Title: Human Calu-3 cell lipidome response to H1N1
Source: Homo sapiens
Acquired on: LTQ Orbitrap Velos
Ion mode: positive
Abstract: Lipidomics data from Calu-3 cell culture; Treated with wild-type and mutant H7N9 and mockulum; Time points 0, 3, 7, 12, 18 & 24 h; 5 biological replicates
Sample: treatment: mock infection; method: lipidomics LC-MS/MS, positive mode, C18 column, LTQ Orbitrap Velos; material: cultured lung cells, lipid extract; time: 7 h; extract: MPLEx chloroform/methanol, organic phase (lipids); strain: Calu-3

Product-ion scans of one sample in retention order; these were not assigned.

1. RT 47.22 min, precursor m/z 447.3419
{"masses": [307.150, 289.072, 287.324, 149.007, 141.062, 99.087],
 "heights": [17, 100, 1, 3, 50, 9]}

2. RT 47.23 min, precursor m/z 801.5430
{"masses": [793.335, 784.634, 783.701, 742.581, 741.687, 737.647, 715.800, 706.348, 660.972, 583.466, 504.521, 497.389, 496.387, 432.123, 368.453, 269.224, 219.186, 203.169, 184.095],
 "heights": [8, 40, 71, 28, 16, 6, 4, 12, 7, 12, 4, 7, 10, 6, 6, 5, 100, 12, 71]}

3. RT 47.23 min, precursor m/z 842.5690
{"masses": [825.919, 824.610, 815.689, 806.531, 798.784, 787.432, 786.363, 784.670, 783.518, 781.616, 779.607, 757.574, 755.651, 739.725, 731.447, 678.303, 666.848, 659.581, 658.484, 657.021, 637.260, 634.545, 560.578, 559.848, 538.299, 513.444, 510.379, 500.562, 495.787, 463.281, 437.190, 426.326, 411.185, 262.285, 198.999, 184.145],
 "heights": [34, 100, 16, 17, 24, 17, 41, 11, 65, 34, 16, 36, 16, 15, 17, 15, 21, 11, 28, 22, 19, 14, 26, 30, 17, 12, 30, 83, 13, 17, 19, 13, 11, 22, 15, 37]}

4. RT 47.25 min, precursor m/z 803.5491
{"masses": [793.957, 786.809, 785.692, 783.729, 775.384, 774.548, 768.640, 767.673, 760.695, 747.624, 745.551, 744.532, 743.847, 730.472, 705.637, 701.392, 662.518, 660.684, 621.593, 618.807, 581.070, 561.401, 550.452, 537.146, 531.375, 523.458, 520.605, 497.429, 478.401, 451.531, 349.261, 222.922, 220.228, 219.116, 185.063, 184.083],
 "heights": [16, 39, 64, 8, 8, 14, 9, 13, 25, 14, 10, 34, 24, 5, 13, 9, 5, 7, 9, 23, 14, 14, 5, 6, 9, 23, 10, 13, 15, 8, 14, 6, 19, 20, 9, 100]}

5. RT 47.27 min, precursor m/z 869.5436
{"masses": [851.456, 847.464, 842.054, 835.581, 823.800, 810.664, 795.737, 782.796, 782.154, 774.013, 770.689, 769.289, 733.297, 689.527, 686.615, 662.983, 651.435, 650.409, 627.899, 615.359, 609.461, 605.371, 596.642, 587.455, 571.470, 535.518, 530.461, 529.425, 513.351, 453.505, 385.260, 367.224, 353.281, 293.258, 265.967, 207.993],
 "heights": [4, 8, 4, 3, 3, 6, 7, 13, 4, 6, 2, 6, 3, 5, 3, 3, 6, 3, 9, 3, 100, 6, 4, 4, 5, 3, 6, 4, 2, 4, 2, 4, 8, 4, 7, 4]}

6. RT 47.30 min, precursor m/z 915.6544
{"masses": [897.506, 885.494, 860.053, 856.523, 855.714, 841.720, 839.601, 830.811, 830.075, 803.631, 772.551, 771.552, 753.533, 748.569, 732.639, 731.416, 727.712, 655.570, 632.350, 610.739, 594.367, 563.458, 536.564, 527.491, 519.527, 471.194, 470.282, 469.367, 421.294, 361.321, 287.026, 283.016],
 "heights": [3, 2, 2, 2, 2, 5, 2, 1, 7, 1, 1, 1, 2, 2, 2, 2, 2, 4, 2, 1, 1, 1, 1, 2, 1, 2, 1, 100, 2, 1, 4, 1]}

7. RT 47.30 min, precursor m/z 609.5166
{"masses": [591.440, 552.135, 504.142, 444.132, 366.234, 364.450, 317.078, 252.147, 224.029, 185.074, 184.071, 161.131, 145.099, 131.084, 129.068, 121.100, 119.084, 117.068, 115.969, 109.100, 107.084, 105.109, 105.069, 104.106, 97.100, 95.085, 93.069, 91.053],
 "heights": [11, 4, 4, 4, 5, 3, 5, 4, 5, 16, 100, 7, 9, 14, 5, 7, 13, 9, 5, 6, 7, 9, 8, 56, 5, 11, 9, 13]}

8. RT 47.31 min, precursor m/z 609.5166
{"masses": [592.283, 591.517, 590.362, 587.189, 582.989, 577.499, 575.388, 567.419, 549.599, 533.692, 465.999, 427.459, 395.234, 385.438, 369.361, 356.975, 345.355, 343.274, 320.269, 293.248, 291.181, 281.273, 271.111, 251.201, 225.284, 211.151, 199.223, 178.924, 178.045, 169.118, 155.135, 146.967, 137.161, 133.097, 129.102, 127.020],
 "heights": [5, 100, 9, 7, 8, 9, 10, 5, 34, 5, 8, 10, 9, 10, 5, 12, 5, 5, 4, 17, 4, 45, 4, 10, 40, 4, 4, 5, 6, 14, 9, 5, 3, 4, 4, 5]}

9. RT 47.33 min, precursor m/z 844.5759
{"masses": [827.685, 826.615, 817.427, 812.617, 808.608, 806.457, 802.633, 800.541, 788.460, 786.542, 785.588, 784.748, 759.751, 758.421, 757.457, 732.454, 724.659, 700.649, 660.255, 659.631, 658.801, 588.542, 584.465, 562.732, 561.415, 524.458, 521.407, 520.535, 513.201, 503.283, 502.606, 488.480, 476.303, 423.478, 255.301, 184.048],
 "heights": [12, 28, 9, 9, 6, 7, 5, 5, 18, 4, 34, 8, 8, 6, 9, 6, 9, 5, 11, 100, 5, 5, 6, 5, 5, 9, 4, 4, 7, 4, 16, 11, 4, 4, 9, 23]}

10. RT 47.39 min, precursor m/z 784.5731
{"masses": [784.574, 769.551, 767.598, 766.654, 742.628, 741.588, 728.574, 727.550, 726.718, 725.545, 724.657, 686.783, 684.531, 661.656, 645.629, 644.511, 643.557, 606.555, 601.746, 599.628, 586.385, 577.645, 566.460, 565.428, 564.449, 553.387, 549.610, 544.603, 482.353, 477.316, 437.395, 436.456, 346.302, 260.185, 219.152, 184.014],
 "heights": [17, 9, 2, 79, 4, 50, 6, 4, 1, 34, 6, 3, 2, 9, 3, 2, 100, 1, 2, 15, 1, 2, 5, 3, 2, 2, 2, 2, 10, 2, 11, 15, 3, 2, 4, 52]}

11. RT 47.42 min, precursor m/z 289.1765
{"masses": [272.212, 271.165, 253.257, 248.209, 247.305, 243.164, 233.022, 228.216, 227.251, 224.954, 219.092, 214.889, 213.136, 211.116, 189.129, 177.135, 175.127, 109.012, 106.118],
 "heights": [20, 100, 12, 4, 37, 12, 2, 25, 11, 5, 4, 2, 9, 10, 13, 1, 7, 13, 11]}

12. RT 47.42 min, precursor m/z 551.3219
{"masses": [495.260, 439.197, 383.136, 327.073],
 "heights": [15, 100, 31, 4]}

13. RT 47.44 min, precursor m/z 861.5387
{"masses": [797.600, 775.509, 705.536, 700.943, 407.897, 374.044, 359.681, 207.994, 184.071, 146.979, 103.925, 101.896],
 "heights": [6, 9, 7, 6, 7, 6, 6, 10, 100, 13, 6, 5]}

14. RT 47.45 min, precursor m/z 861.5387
{"masses": [854.241, 845.750, 844.639, 842.479, 834.725, 830.628, 815.135, 804.386, 803.610, 802.741, 799.317, 777.592, 775.739, 766.660, 764.760, 726.648, 719.135, 700.876, 690.581, 688.425, 677.602, 631.556, 627.374, 619.743, 615.681, 602.581, 601.624, 576.611, 574.226, 550.235, 524.142, 412.343, 390.307, 389.120, 345.765, 184.101],
 "heights": [8, 33, 100, 7, 12, 23, 6, 7, 50, 7, 9, 75, 23, 13, 21, 11, 11, 24, 13, 6, 17, 7, 7, 7, 7, 76, 6, 8, 7, 7, 6, 7, 6, 10, 6, 6]}

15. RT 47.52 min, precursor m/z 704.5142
{"masses": [688.272, 686.592, 682.644, 673.699, 656.379, 642.802, 621.367, 616.449, 611.419, 585.794, 579.432, 575.497, 545.448, 531.445, 476.662, 468.500, 442.209, 413.211, 383.353, 311.165, 272.101, 185.094, 184.070],
 "heights": [1, 2, 9, 3, 11, 3, 4, 4, 2, 4, 4, 3, 4, 3, 2, 3, 12, 4, 1, 3, 5, 38, 100]}

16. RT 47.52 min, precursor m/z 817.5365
{"masses": [795.393, 742.914, 718.911, 565.798, 556.902, 535.500, 491.718, 421.167, 351.403, 328.253, 327.248, 316.689, 283.015, 262.314, 245.817, 227.875, 219.171, 210.199, 198.971, 185.074, 184.071, 152.023, 145.168, 105.992, 103.994, 99.957],
 "heights": [2, 3, 3, 2, 2, 5, 3, 2, 2, 4, 5, 2, 19, 2, 2, 2, 32, 2, 8, 11, 100, 2, 2, 2, 2, 2]}

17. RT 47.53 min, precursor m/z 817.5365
{"masses": [809.055, 800.530, 799.558, 788.347, 787.311, 762.553, 761.768, 758.433, 717.551, 664.663, 646.600, 634.604, 633.312, 625.596, 617.383, 613.385, 599.645, 595.370, 579.477, 557.736, 536.318, 535.634, 515.382, 508.200, 463.196, 449.185, 441.371, 404.949, 403.381, 389.377, 380.277, 328.977, 300.051, 283.022, 184.214],
 "heights": [8, 7, 31, 8, 14, 8, 5, 8, 6, 12, 4, 9, 6, 6, 7, 5, 11, 4, 5, 8, 6, 100, 7, 9, 5, 6, 8, 5, 9, 8, 9, 4, 4, 11, 15]}

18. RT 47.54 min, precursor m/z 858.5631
{"masses": [856.417, 842.493, 841.815, 840.690, 839.729, 808.607, 801.798, 800.421, 799.564, 798.939, 784.521, 776.704, 773.583, 771.640, 760.613, 726.307, 718.594, 715.720, 697.568, 675.696, 673.565, 659.408, 631.391, 617.042, 603.377, 598.485, 595.694, 588.454, 578.286, 577.452, 576.600, 556.524, 284.232, 283.065, 184.848, 183.968],
 "heights": [7, 5, 15, 24, 18, 6, 3, 8, 87, 17, 6, 5, 5, 25, 3, 11, 10, 5, 44, 15, 27, 43, 15, 5, 4, 24, 4, 4, 4, 6, 17, 6, 11, 17, 8, 100]}

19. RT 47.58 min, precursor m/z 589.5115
{"masses": [589.510, 546.354, 545.351, 528.346, 265.249, 251.233, 247.239, 237.218, 233.223, 191.177, 177.161, 167.140, 165.162, 163.146, 153.125, 151.146, 149.130, 139.110, 137.131, 135.115, 127.110, 125.131, 125.095, 123.115, 121.100, 113.095, 111.115, 111.079, 109.100, 107.084, 99.079, 97.100, 97.063, 95.084, 93.069, 91.053],
 "heights": [100, 14, 5, 2, 20, 19, 8, 1, 9, 3, 4, 1, 4, 8, 6, 8, 22, 3, 9, 39, 2, 3, 1, 18, 42, 3, 16, 4, 35, 11, 1, 27, 2, 52, 10, 1]}

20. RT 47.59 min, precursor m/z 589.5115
{"masses": [572.518, 571.379, 546.463, 545.307, 533.519, 531.417, 529.457, 528.527, 527.668, 516.402, 515.528, 339.314, 327.189, 319.347, 307.226, 285.143, 279.243, 266.304, 265.221, 263.269, 261.230, 252.126, 251.275, 237.202, 233.165, 191.188, 189.207, 177.178, 165.165, 163.142, 153.065, 151.139, 149.070, 137.140, 135.087, 123.118],
 "heights": [19, 56, 36, 4, 16, 7, 13, 22, 6, 6, 36, 7, 4, 9, 9, 6, 12, 5, 100, 4, 4, 7, 89, 5, 19, 4, 6, 6, 7, 11, 10, 5, 19, 4, 12, 5]}

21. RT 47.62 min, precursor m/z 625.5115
{"masses": [625.511, 393.295, 341.301, 339.285, 265.249, 247.238, 203.177, 175.145, 173.130, 171.114, 163.147, 161.131, 159.115, 157.100, 149.130, 147.115, 145.100, 143.084, 137.131, 135.115, 133.100, 131.084, 129.068, 123.115, 121.100, 119.084, 117.068, 111.116, 109.100, 107.084, 105.069, 97.100, 97.064, 95.084, 93.069, 91.053],
 "heights": [94, 9, 60, 93, 12, 12, 32, 10, 11, 10, 9, 16, 11, 12, 18, 20, 18, 14, 13, 46, 51, 43, 14, 22, 49, 70, 36, 13, 63, 30, 54, 29, 17, 100, 47, 72]}

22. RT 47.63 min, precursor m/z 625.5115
{"masses": [533.764, 513.570, 479.512, 463.551, 439.349, 437.252, 361.320, 343.390, 341.397, 339.351, 331.189, 313.231, 307.338, 287.334, 269.243, 267.165, 265.166, 259.267, 255.273, 247.215, 241.131, 229.001, 215.101, 213.153, 203.220, 201.113, 199.194, 189.160, 187.230, 185.154, 175.118, 171.161, 169.158, 163.124, 145.192, 131.115],
 "heights": [2, 2, 2, 1, 1, 2, 5, 1, 42, 100, 1, 13, 2, 2, 6, 3, 3, 2, 2, 2, 2, 2, 1, 4, 5, 1, 3, 2, 3, 2, 1, 1, 1, 1, 1, 3]}

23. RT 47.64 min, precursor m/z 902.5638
{"masses": [885.897, 884.807, 883.733, 874.275, 867.860, 866.741, 865.606, 851.304, 844.662, 844.024, 823.337, 817.424, 815.693, 800.881, 800.100, 782.596, 744.761, 740.616, 717.800, 701.460, 684.247, 660.613, 648.270, 639.358, 612.404, 604.152, 602.619, 594.341, 580.248, 543.630, 507.307, 486.306, 444.095, 403.025, 389.056, 349.183],
 "heights": [25, 57, 78, 16, 13, 71, 10, 26, 10, 100, 15, 31, 17, 14, 17, 13, 16, 11, 19, 20, 11, 18, 18, 14, 13, 10, 14, 12, 14, 18, 15, 12, 12, 13, 15, 12]}

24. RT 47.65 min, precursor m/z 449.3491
{"masses": [433.247, 431.428, 417.167, 414.264, 404.373, 394.055, 393.168, 391.455, 389.299, 386.154, 378.288, 375.369, 373.349, 365.313, 364.001, 351.258, 309.222, 308.194, 307.189, 291.210, 290.151, 289.115, 286.977, 285.260, 253.262, 243.005, 237.231, 175.096, 169.041, 151.040, 150.000, 149.019, 143.116, 142.149, 141.071, 86.105],
 "heights": [2, 21, 1, 2, 4, 1, 5, 2, 6, 2, 1, 2, 1, 1, 1, 1, 22, 14, 7, 100, 81, 40, 1, 2, 1, 2, 1, 2, 1, 4, 1, 5, 12, 52, 62, 6]}

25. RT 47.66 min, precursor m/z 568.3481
{"masses": [557.377, 551.366, 550.304, 548.650, 539.112, 538.380, 532.318, 526.469, 523.698, 522.887, 521.479, 510.597, 509.239, 508.400, 507.538, 501.776, 492.543, 477.276, 469.126, 464.413, 460.282, 456.181, 438.273, 426.451, 425.308, 415.700, 406.274, 405.471, 404.353, 390.837, 378.424, 312.136, 311.304, 294.989, 269.769, 168.013],
 "heights": [3, 78, 100, 2, 2, 2, 3, 2, 2, 2, 2, 4, 4, 2, 4, 3, 3, 3, 4, 2, 2, 3, 2, 4, 4, 2, 2, 4, 5, 2, 3, 3, 7, 4, 3, 2]}

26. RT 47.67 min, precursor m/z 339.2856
{"masses": [339.285, 322.314, 304.304, 265.249, 247.239, 205.192, 191.177, 181.156, 177.161, 167.140, 165.162, 163.146, 153.125, 151.146, 149.130, 139.110, 137.131, 135.115, 125.130, 125.094, 123.115, 121.100, 111.115, 111.079, 109.100, 107.084, 97.100, 97.064, 95.084, 93.069],
 "heights": [100, 1, 1, 6, 4, 1, 1, 1, 2, 1, 2, 3, 2, 2, 7, 2, 2, 11, 1, 3, 4, 12, 5, 2, 9, 4, 11, 2, 14, 4]}

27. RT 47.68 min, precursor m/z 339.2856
{"masses": [322.341, 321.323, 317.750, 312.051, 311.381, 309.181, 296.358, 269.267, 265.304, 247.258, 241.044, 223.188, 209.249, 205.138, 195.126, 191.190, 187.146, 181.178, 179.212, 177.191, 169.181, 168.017, 165.183, 163.156, 153.108, 151.187, 149.113, 139.152, 137.107, 135.094, 125.139, 123.124, 121.110, 111.145, 109.045, 97.133],
 "heights": [15, 23, 2, 2, 2, 2, 3, 3, 100, 52, 2, 2, 2, 3, 4, 7, 2, 2, 3, 7, 2, 2, 3, 8, 4, 4, 14, 9, 5, 22, 11, 5, 11, 3, 15, 11]}

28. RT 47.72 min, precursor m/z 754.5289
{"masses": [745.633, 736.771, 735.719, 710.690, 698.358, 695.644, 694.525, 680.453, 666.669, 656.597, 617.457, 585.497, 571.701, 549.809, 518.602, 510.594, 498.754, 492.340, 490.340, 476.491, 452.238, 424.474, 369.132, 354.419, 292.334, 184.072, 176.949],
 "heights": [4, 11, 3, 2, 4, 31, 4, 3, 1, 2, 1, 2, 1, 2, 1, 2, 2, 2, 1, 2, 4, 2, 2, 2, 3, 100, 2]}

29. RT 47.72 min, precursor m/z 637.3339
{"masses": [637.333, 605.307, 581.234, 525.171, 469.109, 431.169, 417.153, 393.081, 385.209, 375.107, 371.193, 367.198, 355.200, 353.184, 337.188, 337.019, 319.045, 315.131, 311.137, 297.121, 293.127, 281.127, 255.075, 243.015, 225.065, 185.074, 184.071, 179.044],
 "heights": [100, 1, 17, 7, 1, 48, 1, 3, 4, 7, 1, 16, 1, 2, 6, 1, 1, 1, 10, 1, 1, 5, 2, 1, 1, 2, 12, 1]}

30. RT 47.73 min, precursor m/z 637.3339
{"masses": [619.532, 614.491, 582.160, 581.248, 565.509, 525.175, 514.391, 431.225, 415.149, 375.179],
 "heights": [2, 3, 2, 100, 1, 7, 2, 12, 1, 7]}

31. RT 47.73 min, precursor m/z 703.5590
{"masses": [703.564, 686.451, 685.669, 645.737, 644.974, 640.521, 525.363, 488.267, 485.300, 365.307, 186.004, 185.039, 183.995],
 "heights": [6, 2, 15, 1, 1, 1, 1, 1, 3, 1, 8, 21, 100]}

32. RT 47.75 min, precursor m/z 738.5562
{"masses": [721.586, 720.704, 719.729, 694.229, 692.381, 691.778, 683.531, 680.661, 679.589, 619.623, 613.667, 606.785, 603.635, 596.573, 555.786, 529.696, 525.736, 521.388, 510.620, 506.493, 500.399, 482.336, 479.446, 478.482, 476.437, 453.360, 427.282, 385.404, 382.263, 303.189, 291.256, 265.188, 247.177, 224.212, 184.000, 155.024],
 "heights": [9, 10, 6, 2, 3, 3, 2, 19, 13, 2, 3, 2, 11, 2, 2, 5, 3, 3, 4, 3, 4, 2, 3, 3, 2, 3, 3, 2, 3, 5, 2, 5, 4, 2, 100, 3]}

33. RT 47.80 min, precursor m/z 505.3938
{"masses": [496.951, 490.252, 488.465, 487.490, 471.309, 469.154, 463.496, 447.265, 445.150, 437.698, 428.490, 426.042, 420.862, 387.367, 381.171, 333.254, 327.108, 283.163, 204.975, 174.107, 172.118, 108.050],
 "heights": [86, 10, 100, 73, 17, 21, 8, 28, 59, 4, 15, 26, 5, 11, 35, 25, 19, 6, 15, 9, 6, 24]}

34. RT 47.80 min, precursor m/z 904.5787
{"masses": [904.573, 819.501, 755.934, 749.427, 668.875, 658.789, 653.509, 624.753, 611.807, 444.443, 440.377, 433.888, 425.972, 394.671, 338.729, 317.861, 286.987, 277.948, 261.249, 220.022, 214.921, 187.891, 184.071, 178.799, 106.898],
 "heights": [7, 38, 6, 5, 6, 7, 5, 6, 5, 6, 6, 5, 5, 6, 5, 6, 100, 6, 5, 6, 7, 5, 54, 6, 5]}

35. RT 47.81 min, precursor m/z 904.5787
{"masses": [894.949, 887.902, 886.997, 885.625, 869.436, 861.723, 853.260, 850.534, 848.506, 846.425, 845.724, 844.684, 833.544, 819.646, 817.692, 802.550, 784.576, 728.545, 721.794, 719.576, 708.651, 705.547, 688.372, 649.398, 646.771, 644.491, 641.804, 621.805, 618.682, 538.589, 509.232, 503.339, 382.328, 304.916, 303.130, 286.964],
 "heights": [6, 21, 50, 9, 6, 14, 5, 7, 13, 14, 32, 7, 5, 88, 5, 6, 12, 6, 9, 14, 5, 5, 6, 5, 6, 5, 10, 6, 5, 5, 5, 7, 5, 5, 7, 100]}

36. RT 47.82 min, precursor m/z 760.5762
{"masses": [743.565, 742.495, 701.516, 699.511, 619.526, 577.523, 576.663, 575.538, 522.304, 505.138, 183.967],
 "heights": [1, 5, 14, 2, 6, 2, 1, 100, 1, 1, 42]}

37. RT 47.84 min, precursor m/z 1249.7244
{"masses": [1249.723, 1047.646, 1046.646, 885.597, 884.596, 730.228, 722.544, 712.218, 388.117, 365.101, 226.066],
 "heights": [87, 3, 28, 8, 100, 3, 3, 1, 10, 1, 3]}

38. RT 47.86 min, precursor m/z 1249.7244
{"masses": [1047.696, 1046.711, 885.676, 884.690, 730.314],
 "heights": [17, 71, 20, 100, 5]}

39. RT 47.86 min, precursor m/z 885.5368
{"masses": [748.244, 625.510, 603.519, 601.853, 601.520, 501.997, 499.862, 461.848, 409.657, 369.267, 341.300, 341.240, 313.268, 285.213, 285.020, 284.018, 283.015, 216.211, 185.075, 184.071, 124.998, 95.084],
 "heights": [2, 10, 8, 2, 3, 2, 2, 2, 2, 4, 4, 5, 5, 2, 13, 15, 60, 2, 9, 100, 2, 2]}

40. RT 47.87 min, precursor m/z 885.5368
{"masses": [868.595, 867.503, 858.327, 827.694, 826.505, 825.579, 811.499, 800.460, 797.934, 784.862, 723.631, 719.579, 702.567, 700.743, 643.634, 642.607, 626.395, 625.573, 624.865, 623.553, 619.938, 619.220, 603.465, 602.549, 601.576, 581.767, 569.406, 346.697, 341.268, 339.265, 313.262, 285.022, 284.097, 283.016, 213.079, 184.027],
 "heights": [3, 11, 2, 3, 5, 8, 2, 7, 2, 2, 6, 2, 2, 4, 2, 2, 1, 100, 15, 5, 1, 2, 7, 5, 5, 2, 1, 2, 4, 2, 2, 7, 6, 15, 2, 7]}
